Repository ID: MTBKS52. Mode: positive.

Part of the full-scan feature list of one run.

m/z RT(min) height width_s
619.256 11.28 2.3e1 3
184.071 11.28 7.4e0 3
412.212 11.29 2.6e1 6
776.435 11.31 9.1e0 4
632.209 11.31 3.7e1 6
137.983 11.31 1.0e1 6
139.991 11.32 4.4e1 3
497.313 11.32 1.9e1 2
561.268 11.33 5.1e1 5
117.964 11.33 1.2e1 5
639.188 11.33 9.1e0 6
775.432 11.34 1.6e1 5
498.319 11.34 1.3e1 5
617.246 11.34 9.1e0 5
632.198 11.35 4.9e1 4
130.968 11.35 3.5e1 4
637.207 11.35 3.4e1 7
101.506 11.35 1.1e1 10
537.304 11.36 3.5e1 4
261.227 11.36 3.4e1 6
184.990 11.36 2.6e1 4
110.520 11.36 8.1e0 4
243.209 11.36 8.1e0 3
115.966 11.36 2.8e1 17
335.259 11.36 2.7e1 7
568.232 11.36 1.7e1 5
140.999 11.36 1.7e1 4
110.018 11.37 5.0e1 151
186.961 11.37 3.9e1 9
100.012 11.37 1.5e1 19
169.982 11.37 1.2e1 5
159.964 11.39 1.0e1 5
130.007 11.39 9.1e0 5
101.007 11.39 8.0e0 6
113.014 11.40 1.9e1 9
102.094 11.40 1.1e1 4
482.323 11.42 1.8e1 4
184.986 11.42 2.8e1 4
117.962 11.43 1.4e1 12
243.882 11.43 1.3e1 6
241.886 11.44 2.4e1 8
111.981 11.44 2.1e1 5
112.519 11.45 1.9e1 10
982.556 11.47 2.1e1 5
527.234 11.49 3.7e1 5
223.992 11.49 1.0e1 4
271.099 11.49 8.1e0 5
1009.516 11.50 2.8e1 3
467.122 11.50 2.5e1 4
241.197 11.50 1.8e1 6
534.213 11.50 1.2e1 2
559.181 11.51 4.5e1 3
563.178 11.51 2.0e1 6
337.267 11.51 1.0e1 5
101.508 11.51 9.1e0 6
259.206 11.52 4.5e1 4
229.042 11.52 2.5e1 4
403.157 11.52 8.2e0 6
392.186 11.52 7.8e0 4
137.964 11.52 7.4e0 3
529.264 11.53 2.4e1 5
1011.520 11.53 2.2e1 3
300.971 11.53 1.8e1 4
289.632 11.53 8.1e0 5
452.243 11.55 3.1e1 7
130.968 11.55 2.8e1 7
111.983 11.55 1.4e1 7
287.631 11.56 3.2e1 5
241.890 11.56 2.6e1 7
546.350 11.57 1.5e1 4
560.374 11.58 1.4e1 5
139.988 11.58 4.9e1 16
610.251 11.58 9.1e0 5
184.982 11.59 2.7e1 5
532.345 11.60 4.5e1 6
184.987 11.60 3.2e1 10
112.517 11.60 2.3e1 20
497.315 11.60 1.9e1 4
596.319 11.60 1.4e1 8
311.028 11.60 1.1e1 3
114.015 11.60 7.1e0 6
537.300 11.61 4.6e1 7
635.206 11.61 3.7e1 5
243.213 11.61 1.6e1 6
154.989 11.61 1.5e1 4
568.250 11.62 2.7e1 3
286.118 11.62 1.4e1 4
601.264 11.62 9.1e0 5
261.220 11.63 5.4e1 6
633.208 11.63 3.8e1 7
101.073 11.63 1.1e1 3
561.263 11.63 1.0e1 4
165.992 11.63 9.1e0 3
635.220 11.64 3.8e1 5
309.203 11.64 1.0e1 7
637.212 11.64 1.4e1 4
111.520 11.66 3.4e1 35
159.962 11.66 1.2e1 5
115.966 11.67 3.1e1 5
101.506 11.67 1.3e1 8
100.012 11.68 1.3e1 10
158.010 11.69 1.2e1 4
139.990 11.70 5.3e1 14
113.014 11.70 2.5e1 16
619.289 11.71 1.1e1 5
650.227 11.72 1.0e1 4
598.300 11.73 1.0e1 5
146.975 11.74 7.1e0 6
201.005 11.75 1.1e1 5
169.972 11.75 7.4e0 3
130.972 11.75 2.2e1 4
243.893 11.75 2.1e1 3
112.954 11.75 1.0e1 3
117.967 11.75 9.1e0 6
140.997 11.77 2.7e1 16
523.289 11.78 3.1e1 7
137.962 11.78 9.2e0 6
494.328 11.80 1.1e1 5
130.966 11.81 2.2e1 7
100.010 11.81 1.7e1 11
454.295 11.82 1.1e1 3
139.987 11.83 4.7e1 4
101.070 11.83 1.7e1 9
110.518 11.84 8.1e0 6
158.006 11.85 8.1e0 5
114.013 11.85 7.1e0 5
101.510 11.86 9.1e0 4
496.338 11.86 5.2e1 6
115.968 11.86 3.6e1 12
748.546 11.86 1.7e1 5
182.975 11.87 2.8e1 5
114.977 11.87 1.2e1 6
140.993 11.88 2.6e1 10
496.348 11.90 4.8e1 7
128.951 11.90 2.6e1 7
101.011 11.91 1.3e1 5
125.963 11.91 7.1e0 5
258.874 11.91 7.1e0 4
243.889 11.92 1.3e1 4
471.252 11.93 2.2e1 5
112.959 11.93 1.1e1 6
159.965 11.93 1.1e1 5
143.959 11.94 3.1e1 4
660.493 11.94 2.1e1 3
253.046 11.95 1.0e1 4
185.989 11.95 7.1e0 6
113.017 11.96 2.1e1 13
201.013 11.96 1.1e1 6
616.469 11.97 3.0e1 3
572.435 11.97 4.6e1 6
621.414 11.98 9.1e0 4
113.014 11.99 2.3e1 4
100.014 11.99 1.6e1 6
313.900 11.99 7.9e0 5
128.955 12.00 2.5e1 10
467.359 12.01 4.3e1 5
115.967 12.01 3.6e1 15
143.962 12.01 3.6e1 4
112.964 12.01 1.3e1 5
117.965 12.02 1.3e1 3
241.888 12.02 2.6e1 6
529.419 12.02 2.3e1 4
512.407 12.02 2.1e1 6
101.008 12.02 9.0e0 4
158.962 12.03 5.0e1 9
534.363 12.03 1.0e1 4
454.377 12.04 5.6e1 8
313.240 12.04 4.9e1 7
489.346 12.04 3.5e1 4
256.916 12.04 1.1e1 2
291.254 12.05 4.9e1 7
322.292 12.05 2.4e1 5
243.881 12.05 1.7e1 5
423.334 12.06 5.2e1 6
101.506 12.06 9.1e0 8
498.401 12.07 2.5e1 4
425.364 12.07 2.2e1 5
171.993 12.07 9.1e0 4
142.969 12.07 7.1e0 5
112.517 12.08 1.9e1 6
184.984 12.10 4.1e1 8
459.338 12.10 1.8e1 6
128.952 12.11 2.5e1 9
528.404 12.11 9.1e0 6
114.976 12.11 7.1e0 3
433.242 12.12 2.4e1 5
130.968 12.12 2.2e1 23
455.297 12.13 3.3e1 4
101.509 12.13 1.0e1 9
110.520 12.13 8.1e0 6
393.319 12.14 1.5e1 5
102.131 12.14 7.1e0 3
598.285 12.15 8.1e0 5
137.967 12.16 1.2e1 8
327.254 12.17 1.7e1 4
394.356 12.19 1.9e1 8
371.282 12.19 2.8e1 5
102.095 12.20 8.1e0 5
138.980 12.21 1.1e1 4
143.962 12.23 4.8e1 19
158.000 12.24 8.1e0 5
523.352 12.24 3.8e1 5
100.012 12.24 1.6e1 7
101.073 12.24 1.0e1 4
414.331 12.24 7.1e0 4
166.980 12.24 7.1e0 4
125.964 12.25 1.1e1 5
379.304 12.25 7.1e0 8
113.963 12.26 3.9e1 5
111.979 12.26 1.4e1 4
142.986 12.27 1.3e1 5
158.963 12.28 5.3e1 14
115.965 12.28 3.2e1 11
415.226 12.29 1.3e1 3
169.981 12.29 8.1e0 3
385.386 12.29 7.1e0 3
349.308 12.30 1.3e1 5
113.015 12.30 2.9e1 19
145.958 12.30 2.3e1 8
165.987 12.30 1.4e1 3
223.994 12.31 1.3e1 5
140.961 12.31 1.1e1 5
286.922 12.31 7.1e0 3
100.958 12.31 7.1e0 8
137.968 12.32 1.5e1 4
126.970 12.32 8.1e0 5
101.509 12.33 1.0e1 4
128.955 12.34 2.3e1 9
183.975 12.34 8.1e0 4
149.953 12.34 7.3e0 4
223.988 12.35 1.7e1 13
169.977 12.35 1.2e1 5
144.985 12.35 1.2e1 6
185.985 12.35 7.1e0 6
140.997 12.36 2.7e1 17
130.966 12.36 1.7e1 7
101.012 12.36 9.1e0 10
160.985 12.39 8.1e0 3
158.960 12.41 4.7e1 4
100.014 12.41 1.6e1 5
182.974 12.42 3.5e1 5
165.991 12.42 1.3e1 8
114.017 12.42 7.1e0 3
159.971 12.43 9.1e0 6
114.013 12.43 7.5e0 5
243.887 12.44 2.2e1 3
366.377 12.44 2.1e1 3
380.339 12.44 1.0e1 7
101.510 12.44 9.7e0 4
165.988 12.45 1.8e1 5
137.961 12.46 1.4e1 10
110.521 12.46 7.4e0 11
158.964 12.46 5.8e1 30
473.344 12.46 7.8e0 3
115.967 12.47 3.3e1 21
144.988 12.47 1.1e1 4
102.506 12.48 7.1e0 4
111.979 12.49 1.1e1 5
184.989 12.51 3.9e1 5
128.952 12.51 2.1e1 8
153.971 12.52 8.1e0 7
523.355 12.53 3.7e1 5
243.885 12.53 2.0e1 3
125.968 12.53 1.1e1 9
600.463 12.53 8.1e0 4
440.362 12.53 8.1e0 3
100.014 12.54 1.9e1 9
433.242 12.54 1.1e1 4
102.086 12.55 8.0e0 3
165.982 12.56 1.3e1 6
158.003 12.57 1.0e1 7
241.883 12.57 3.2e1 3
101.506 12.57 1.3e1 3
142.996 12.58 1.3e1 4
184.987 12.59 5.1e1 4
182.965 12.59 3.7e1 4
108.962 12.59 8.1e0 8
512.421 12.60 2.1e1 5
124.962 12.60 1.2e1 7
101.071 12.61 1.7e1 5
128.956 12.62 2.0e1 6
451.363 12.62 1.2e1 6
149.024 12.62 2.5e1 6
184.984 12.64 4.2e1 4
313.914 12.64 1.3e1 3
113.016 12.65 3.5e1 20
285.909 12.65 8.1e0 2
130.973 12.66 1.1e1 3
141.956 12.67 5.1e1 9
473.342 12.67 2.2e1 5
223.986 12.67 2.0e1 16
110.521 12.67 8.8e0 6
186.973 12.68 3.8e1 7
145.957 12.68 2.2e1 9
147.966 12.68 7.7e0 4
242.887 12.69 9.1e0 9
243.883 12.70 2.8e1 5
241.888 12.70 2.5e1 5
101.507 12.70 1.8e1 8
469.390 12.70 1.1e1 5
111.980 12.71 1.3e1 6
155.001 12.71 1.1e1 4
340.353 12.72 1.5e1 9
113.515 12.72 7.1e0 4
154.968 12.73 1.7e1 4
117.964 12.73 1.5e1 7
130.965 12.73 1.3e1 4
274.892 12.73 7.5e0 5
158.005 12.74 1.1e1 4
256.920 12.76 9.1e0 6
124.962 12.76 7.1e0 6
128.953 12.77 2.1e1 10
468.398 12.77 1.6e1 5
452.395 12.78 1.0e1 11
243.888 12.79 2.6e1 7
117.958 12.79 1.9e1 5
165.985 12.79 2.1e1 6
336.285 12.79 8.1e0 3
125.973 12.80 1.1e1 6
113.965 12.81 4.5e1 9
429.327 12.81 3.0e1 6
142.989 12.81 1.9e1 3
394.344 12.81 1.4e1 4
473.362 12.83 1.6e1 4
512.411 12.83 1.2e1 5
146.980 12.83 7.8e0 3
117.962 12.84 1.2e1 4
101.011 12.84 9.1e0 7
313.906 12.84 8.1e0 6
385.289 12.86 2.9e1 6
112.518 12.86 2.7e1 58
256.911 12.86 1.3e1 9
223.987 12.87 1.7e1 7
272.884 12.87 7.1e0 4
241.886 12.88 3.2e1 15
100.011 12.88 2.0e1 13
144.982 12.88 1.5e1 2
156.993 12.88 1.4e1 5
114.014 12.88 1.1e1 8
101.073 12.89 1.5e1 8
430.326 12.89 8.1e0 2
145.957 12.90 2.0e1 4
142.996 12.90 1.3e1 4
141.957 12.91 4.8e1 4
128.949 12.91 1.8e1 9
130.965 12.91 1.3e1 5
256.921 12.91 9.1e0 6
489.267 12.92 2.3e1 3
385.300 12.93 2.5e1 5
153.968 12.93 1.0e1 5
565.195 12.93 9.1e0 4
145.951 12.94 2.3e1 3
531.276 12.94 1.6e1 4
144.986 12.94 1.1e1 4
142.960 12.94 7.1e0 5
102.094 12.95 9.1e0 7
562.195 12.95 7.1e0 3
113.966 12.95 3.9e1 17
509.287 12.95 2.7e1 3
140.960 12.95 1.6e1 2
137.965 12.95 1.4e1 7
157.999 12.95 9.1e0 2
340.357 12.96 3.6e1 5
429.314 12.96 2.0e1 3
510.282 12.96 8.1e0 5
263.239 12.96 7.1e0 4
491.282 12.97 1.9e1 5
124.962 12.97 8.1e0 4
140.998 12.98 3.0e1 12
186.971 12.99 4.5e1 10
380.331 12.99 1.1e1 5
144.983 13.01 9.1e0 6
158.006 13.01 7.1e0 6
341.268 13.03 1.1e1 4
109.521 13.03 7.1e0 2
182.967 13.05 3.2e1 5
100.015 13.05 1.8e1 8
184.989 13.06 5.2e1 7
128.956 13.06 1.8e1 7
385.291 13.06 1.8e1 6
140.955 13.06 1.2e1 7
143.963 13.06 5.0e1 10
101.967 13.06 8.1e0 4
340.361 13.07 4.4e1 6
115.966 13.07 3.9e1 53
143.960 13.09 5.3e1 19
223.991 13.09 2.2e1 5
114.019 13.09 1.1e1 12
156.992 13.10 1.8e1 5
130.967 13.10 1.0e1 5
102.092 13.11 9.9e0 2
113.516 13.11 8.1e0 7
117.961 13.12 1.7e1 14
100.011 13.13 2.0e1 8
111.981 13.13 8.8e0 3
182.967 13.14 3.5e1 3
363.313 13.14 1.1e1 6
245.879 13.15 1.8e1 8
112.966 13.15 1.1e1 7
182.190 13.16 9.1e0 5
